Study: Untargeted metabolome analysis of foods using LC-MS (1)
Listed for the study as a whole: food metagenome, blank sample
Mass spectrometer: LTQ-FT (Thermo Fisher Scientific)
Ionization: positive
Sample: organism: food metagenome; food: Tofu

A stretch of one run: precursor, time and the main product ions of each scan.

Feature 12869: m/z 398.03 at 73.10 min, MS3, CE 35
m/z 352.122 100; 325.874 13; 308.050 8; 281.197 7

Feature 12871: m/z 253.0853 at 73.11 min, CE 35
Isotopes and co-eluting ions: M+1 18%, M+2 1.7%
m/z 151.054 100; 225.212 26; 238.195 10; 152.036 9; 185.042 9; 128.937 3; 102.965 3; 154.977 3; 167.020 3; 123.104 3; 225.977 3; 235.205 3; 179.931 3

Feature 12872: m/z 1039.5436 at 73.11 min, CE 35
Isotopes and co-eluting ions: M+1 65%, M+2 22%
m/z 976.933 100; 975.317 97; 1004.025 79; 512.722 49; 993.309 38

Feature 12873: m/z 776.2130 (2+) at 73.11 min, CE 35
m/z 945.912 100; 524.711 77; 759.015 40; 722.871 33; 524.054 32; 651.156 23; 612.874 21; 738.407 16; 641.064 16; 729.912 15; 920.753 15; 1255.236 13; 740.422 12; 616.229 12; 730.536 9; 1436.981 8; 420.403 5

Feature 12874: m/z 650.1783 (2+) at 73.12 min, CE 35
m/z 524.138 100; 398.078 31; 604.038 5; 352.128 4

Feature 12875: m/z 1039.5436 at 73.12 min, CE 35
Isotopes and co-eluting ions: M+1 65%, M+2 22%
m/z 1017.547 100; 642.231 80; 553.260 58; 702.326 31; 732.396 27; 367.691 21; 788.411 20; 389.020 14

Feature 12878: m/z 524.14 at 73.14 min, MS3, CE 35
m/z 398.255 100; 408.208 3

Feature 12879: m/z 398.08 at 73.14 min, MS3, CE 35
m/z 352.032 100; 325.844 12; 308.082 11; 338.767 2

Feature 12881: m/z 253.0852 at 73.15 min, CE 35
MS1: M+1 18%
m/z 150.945 100; 238.027 38; 178.980 14; 166.976 10; 197.019 7; 225.196 6; 239.167 6; 151.941 5; 169.155 5; 129.109 4; 157.120 3

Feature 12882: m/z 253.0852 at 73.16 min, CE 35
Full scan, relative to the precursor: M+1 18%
m/z 253.084 100; 150.971 16; 151.994 4; 238.138 3; 225.128 2; 128.873 1; 239.183 1; 185.138 1; 197.079 1; 226.173 1; 178.975 1; 166.964 1

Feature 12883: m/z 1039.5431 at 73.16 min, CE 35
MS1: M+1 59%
m/z 829.339 100

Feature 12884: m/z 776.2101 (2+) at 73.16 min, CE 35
m/z 948.073 100; 524.546 63; 944.870 55; 614.345 41; 523.419 32; 1117.328 28; 757.973 24; 611.160 20; 952.734 15; 411.524 15; 506.354 15; 992.260 13; 288.502 12; 638.864 10; 459.940 10; 561.356 8; 757.334 7; 603.439 6

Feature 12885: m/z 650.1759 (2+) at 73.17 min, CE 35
m/z 524.167 100; 398.062 10; 352.072 3; 603.779 2; 543.142 2

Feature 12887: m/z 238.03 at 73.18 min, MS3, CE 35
m/z 159.233 100; 210.162 49; 95.875 32

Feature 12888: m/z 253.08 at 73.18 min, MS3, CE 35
m/z 151.069 100; 113.190 17; 197.124 16; 129.243 15; 225.013 10; 238.038 10; 132.919 8; 185.024 4; 155.091 4; 168.082 4

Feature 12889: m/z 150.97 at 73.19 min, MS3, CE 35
m/z 123.063 100; 132.967 7

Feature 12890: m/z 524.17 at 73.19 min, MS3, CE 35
m/z 398.299 100; 418.445 2

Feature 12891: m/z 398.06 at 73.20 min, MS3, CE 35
m/z 352.111 100; 308.157 23; 326.053 20; 272.186 8; 280.944 5; 380.142 2

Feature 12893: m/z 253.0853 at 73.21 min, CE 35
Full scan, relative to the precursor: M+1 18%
m/z 150.913 100; 225.045 16; 238.056 15; 167.133 9; 152.148 7; 197.151 5; 239.054 5; 191.152 4; 185.071 4; 178.878 3; 166.064 3

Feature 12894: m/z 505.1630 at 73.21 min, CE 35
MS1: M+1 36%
m/z 253.189 100

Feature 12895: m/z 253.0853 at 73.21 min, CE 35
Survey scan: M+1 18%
m/z 150.933 100; 152.025 25; 238.151 17; 225.133 16; 239.121 9; 197.086 7; 128.948 6; 179.182 4

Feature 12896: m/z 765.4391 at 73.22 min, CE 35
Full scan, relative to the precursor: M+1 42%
m/z 399.090 100; 593.430 46; 297.068 28; 686.559 27; 575.299 26; 439.393 24; 604.598 21; 421.363 20; 687.786 17; 597.402 15; 633.443 15; 551.931 12

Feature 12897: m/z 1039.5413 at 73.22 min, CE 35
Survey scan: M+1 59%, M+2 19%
m/z 912.039 100; 968.120 52; 553.940 32

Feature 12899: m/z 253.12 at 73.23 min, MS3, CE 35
m/z 58.036 100; 238.086 19

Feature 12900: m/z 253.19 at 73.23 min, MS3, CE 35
m/z 151.098 100; 225.265 37; 155.022 18; 129.118 16; 179.174 13; 108.999 5

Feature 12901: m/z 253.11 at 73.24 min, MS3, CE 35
m/z 151.003 100; 238.072 12; 178.998 7; 119.333 6; 224.983 6; 182.218 6; 128.986 5; 103.125 4; 132.989 3; 141.158 3; 197.077 3

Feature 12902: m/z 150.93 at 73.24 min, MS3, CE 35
m/z 82.987 100; 124.515 65; 106.957 54; 132.976 50

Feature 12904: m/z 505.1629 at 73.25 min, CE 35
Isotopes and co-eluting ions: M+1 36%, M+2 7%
m/z 253.085 100

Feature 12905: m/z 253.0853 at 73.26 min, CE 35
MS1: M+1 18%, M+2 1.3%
m/z 150.982 100; 238.099 27; 152.019 19; 225.100 16; 197.207 10; 128.905 8; 185.146 6; 167.044 6; 198.097 5; 169.017 5; 226.095 5; 239.244 4

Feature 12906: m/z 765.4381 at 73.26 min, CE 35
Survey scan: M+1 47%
m/z 439.266 100; 597.470 61; 421.389 55; 747.461 28; 472.485 27; 709.131 21; 454.817 19; 621.579 18; 693.434 18; 536.263 16; 441.372 12; 311.057 11; 614.974 11; 569.323 9; 641.524 9; 273.211 7; 746.249 6; 469.545 6

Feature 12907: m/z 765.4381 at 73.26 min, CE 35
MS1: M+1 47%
m/z 615.087 100; 748.868 99; 422.342 92; 735.698 76; 440.344 62; 453.002 43; 598.181 38; 439.270 26

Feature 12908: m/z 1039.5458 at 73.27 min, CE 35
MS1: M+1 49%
m/z 715.922 100

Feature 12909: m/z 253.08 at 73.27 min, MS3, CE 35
m/z 238.074 100; 151.030 40; 129.015 39; 197.302 25; 191.178 20; 110.674 18; 167.174 15; 179.008 9

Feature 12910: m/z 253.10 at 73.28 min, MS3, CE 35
m/z 150.976 100; 238.346 14; 197.199 8; 123.012 5; 114.759 5; 152.069 5; 129.286 4; 132.658 4; 157.125 3; 106.851 3; 167.215 3; 225.200 3; 185.293 2

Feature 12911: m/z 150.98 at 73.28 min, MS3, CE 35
m/z 123.191 100; 95.148 33

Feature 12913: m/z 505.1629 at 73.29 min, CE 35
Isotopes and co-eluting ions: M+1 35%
m/z 253.148 100

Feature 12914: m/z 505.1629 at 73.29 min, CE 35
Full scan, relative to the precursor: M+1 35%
m/z 253.202 100; 254.159 83; 441.158 15; 461.560 14; 493.725 11; 195.229 8; 444.691 7; 313.319 6; 488.706 6; 259.177 5; 443.051 5; 414.304 5; 378.782 4; 363.864 4; 460.123 3; 470.569 3; 257.255 3; 278.123 3

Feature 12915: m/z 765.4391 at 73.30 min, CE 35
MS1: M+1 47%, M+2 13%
m/z 439.403 100; 597.271 31; 615.097 26; 747.194 13; 619.510 7; 649.392 7; 369.444 7; 457.141 7; 579.451 6; 632.927 5; 379.453 5; 271.333 5; 239.250 4; 458.532 3; 272.778 3

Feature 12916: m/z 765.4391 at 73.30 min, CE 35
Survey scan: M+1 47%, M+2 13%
m/z 578.272 100; 748.043 97; 598.435 95; 692.383 94; 492.392 83; 439.991 56; 546.345 37; 381.248 35; 422.209 32; 382.371 25; 458.276 25; 488.549 21; 327.243 20

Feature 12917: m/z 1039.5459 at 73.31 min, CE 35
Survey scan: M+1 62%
m/z 656.565 100; 893.095 88; 925.329 88; 981.871 72; 701.222 34; 673.882 28; 978.669 26; 992.656 25

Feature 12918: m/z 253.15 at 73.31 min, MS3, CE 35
m/z 150.970 100; 129.059 53; 197.576 11; 179.158 10; 242.886 6; 211.297 6; 237.920 4; 225.346 3

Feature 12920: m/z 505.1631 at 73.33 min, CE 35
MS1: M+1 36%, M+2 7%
m/z 254.120 100; 253.091 91; 371.145 8; 487.180 5; 349.309 5; 404.228 4; 431.380 4; 378.231 2; 169.069 2

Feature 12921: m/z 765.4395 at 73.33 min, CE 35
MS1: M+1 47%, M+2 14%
m/z 615.352 100; 274.236 81; 540.708 52; 633.468 42; 421.388 25; 598.561 18

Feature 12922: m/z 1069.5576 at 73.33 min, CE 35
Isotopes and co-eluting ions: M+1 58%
m/z 911.730 100; 802.347 55; 1050.072 31; 785.387 26; 497.562 14; 908.127 13; 1066.683 13

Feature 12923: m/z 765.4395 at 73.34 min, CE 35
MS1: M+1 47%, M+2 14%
m/z 732.560 100; 468.079 93; 704.827 49; 730.495 33; 595.499 31; 520.893 28; 735.494 26

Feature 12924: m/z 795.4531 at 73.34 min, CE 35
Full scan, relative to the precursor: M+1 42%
m/z 597.306 100; 439.299 57; 421.399 19; 615.240 14; 520.204 7; 299.289 5; 553.070 4; 403.863 4; 579.590 4; 583.583 4; 721.554 4; 459.068 3; 284.738 3; 295.275 3; 777.456 3; 561.328 3; 736.746 3; 667.140 3

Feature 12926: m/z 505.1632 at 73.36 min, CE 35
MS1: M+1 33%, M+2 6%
m/z 253.231 100; 254.135 53; 365.221 26; 487.350 22; 489.232 21; 479.245 19; 468.549 18; 431.394 18; 497.413 16; 487.971 13; 277.340 13; 321.104 9; 226.982 9; 474.293 8; 404.706 8; 194.112 8; 367.357 8; 447.106 7

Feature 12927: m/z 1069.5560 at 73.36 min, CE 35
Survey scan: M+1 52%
m/z 403.027 100; 872.803 89; 705.761 66; 1052.433 63; 933.556 52; 816.515 45; 915.483 24

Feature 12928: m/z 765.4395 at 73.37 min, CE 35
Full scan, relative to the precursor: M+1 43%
m/z 709.499 100; 450.992 86; 236.514 82; 299.298 60

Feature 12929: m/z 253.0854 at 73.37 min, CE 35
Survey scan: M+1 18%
m/z 151.045 100; 151.948 81; 239.089 40; 153.031 23; 226.146 19; 129.836 11; 238.116 9; 168.147 8; 240.021 8; 237.211 8; 180.067 7; 211.202 5; 227.174 5; 191.036 5; 186.134 4; 168.985 3; 212.076 3; 170.055 3

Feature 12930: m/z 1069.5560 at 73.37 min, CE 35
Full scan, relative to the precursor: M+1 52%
m/z 1016.179 100; 931.525 66; 463.677 58; 624.364 28; 613.255 23; 866.542 23; 972.527 20; 1026.526 18; 802.795 18; 986.962 15; 1051.462 11

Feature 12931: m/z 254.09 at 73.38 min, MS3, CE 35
m/z 239.062 100; 151.116 50; 226.043 25; 144.039 18; 151.841 16; 235.962 14; 191.870 14; 178.921 13; 195.066 12; 186.341 11; 152.986 10; 108.175 7; 128.831 6; 154.050 6

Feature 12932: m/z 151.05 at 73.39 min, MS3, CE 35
m/z 123.041 100

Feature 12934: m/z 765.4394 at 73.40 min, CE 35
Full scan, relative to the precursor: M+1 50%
m/z 749.364 100

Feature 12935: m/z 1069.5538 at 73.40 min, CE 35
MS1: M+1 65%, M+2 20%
m/z 660.705 100; 482.843 47; 1011.359 40; 552.156 37; 892.652 32; 420.339 24; 889.480 22; 499.145 20; 1050.721 20; 377.773 13

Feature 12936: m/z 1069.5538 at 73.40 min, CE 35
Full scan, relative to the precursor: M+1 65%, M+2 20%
m/z 1054.880 100; 1004.544 56

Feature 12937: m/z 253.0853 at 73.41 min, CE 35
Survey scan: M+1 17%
m/z 150.952 100; 152.010 81; 153.023 33; 239.076 28; 240.184 21; 226.157 12; 211.011 11; 198.111 11; 227.096 11; 236.989 10; 130.000 9; 213.164 7; 144.950 6; 179.138 6; 129.056 5; 154.044 5; 198.921 5; 157.936 4

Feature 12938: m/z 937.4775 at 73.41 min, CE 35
m/z 838.825 100; 416.756 69; 724.932 60; 368.092 55

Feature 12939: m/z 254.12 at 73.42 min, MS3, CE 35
m/z 152.007 100; 238.825 31; 150.956 27; 168.104 10; 76.859 10; 225.909 9; 132.775 6; 197.799 3

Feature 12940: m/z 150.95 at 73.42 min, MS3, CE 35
m/z 122.789 100; 99.715 46

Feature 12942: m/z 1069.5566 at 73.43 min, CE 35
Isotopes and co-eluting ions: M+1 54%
m/z 1033.588 100; 554.881 33; 940.076 32; 561.790 19

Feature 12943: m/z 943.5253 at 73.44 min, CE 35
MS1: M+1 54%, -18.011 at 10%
m/z 907.590 100; 615.314 75

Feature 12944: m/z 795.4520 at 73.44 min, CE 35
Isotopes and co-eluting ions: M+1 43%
m/z 597.326 100; 439.299 70; 421.403 27; 614.900 24; 777.143 10; 731.304 9; 695.972 9; 684.985 7; 579.626 7; 735.537 6; 615.838 6; 733.351 4; 409.382 4; 259.256 3; 340.975 3; 501.303 3; 507.567 3; 228.217 3

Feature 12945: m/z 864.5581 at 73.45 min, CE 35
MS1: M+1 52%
m/z 746.556 100; 846.490 91; 828.488 85; 764.315 75; 688.590 43; 728.354 42; 646.596 36; 706.388 33; 710.869 17; 606.593 16; 810.459 13; 792.769 8; 566.772 7; 566.067 6; 732.181 6; 728.995 6; 572.434 6; 739.030 5

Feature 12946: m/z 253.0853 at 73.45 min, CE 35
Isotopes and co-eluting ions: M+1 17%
m/z 150.979 100; 151.924 75; 237.158 46; 239.040 40; 129.977 28; 153.057 26; 197.157 23; 226.286 19; 211.141 16; 195.251 15; 171.125 13; 181.005 13; 227.086 12; 155.982 12; 168.195 11; 238.177 9; 213.110 9; 198.098 9

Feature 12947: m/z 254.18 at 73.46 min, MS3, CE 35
m/z 151.946 100; 226.145 27; 238.833 19; 151.044 14

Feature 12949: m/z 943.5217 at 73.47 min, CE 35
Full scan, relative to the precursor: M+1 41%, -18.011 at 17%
m/z 395.189 100; 390.455 75; 543.220 65; 820.776 36; 441.422 31; 541.731 28; 653.995 17; 770.929 17

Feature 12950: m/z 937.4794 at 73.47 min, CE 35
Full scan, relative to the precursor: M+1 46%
m/z 585.137 100; 808.395 68; 581.446 64; 725.534 57; 803.380 57; 920.021 42; 671.353 40; 776.371 40; 883.646 38; 685.354 38; 423.253 33; 511.074 29; 482.867 24; 641.431 24; 265.956 19; 562.964 12; 919.111 11; 540.287 11

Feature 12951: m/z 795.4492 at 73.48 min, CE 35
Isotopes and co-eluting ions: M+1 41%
m/z 597.470 100; 614.957 20; 596.730 19; 579.539 18; 438.936 15; 377.428 13; 284.826 11; 381.034 10; 633.132 10; 365.014 10; 457.214 8; 245.221 7; 338.977 5; 533.351 5; 420.889 5; 341.407 4; 632.411 4; 431.335 4

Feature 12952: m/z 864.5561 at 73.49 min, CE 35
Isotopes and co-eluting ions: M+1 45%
m/z 846.489 100; 828.346 26; 728.459 24; 746.399 23; 706.491 18; 764.657 15; 724.603 14; 606.497 11; 646.297 7; 810.338 5; 748.764 3; 688.609 3; 404.366 3; 828.977 2

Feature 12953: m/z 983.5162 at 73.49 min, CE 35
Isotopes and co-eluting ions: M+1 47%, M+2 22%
m/z 779.485 100; 965.364 90; 591.469 49; 867.543 43; 825.418 30

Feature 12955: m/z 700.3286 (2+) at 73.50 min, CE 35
m/z 664.020 100; 1068.741 68; 527.552 60; 653.655 51; 651.234 49; 676.879 48; 446.807 45; 350.991 30; 537.110 28; 571.480 27; 336.468 20; 967.701 18; 637.615 18; 500.840 17; 540.205 15; 223.312 11; 381.953 11; 683.349 10

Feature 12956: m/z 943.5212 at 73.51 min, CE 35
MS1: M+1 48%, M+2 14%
m/z 677.583 100; 617.136 71; 638.453 67; 689.217 64; 921.379 57; 797.296 42; 454.307 36

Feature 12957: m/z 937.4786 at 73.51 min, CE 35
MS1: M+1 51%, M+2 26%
m/z 919.023 100; 599.743 48; 345.418 39; 901.387 26; 425.354 21; 584.610 19; 919.827 13; 294.899 10
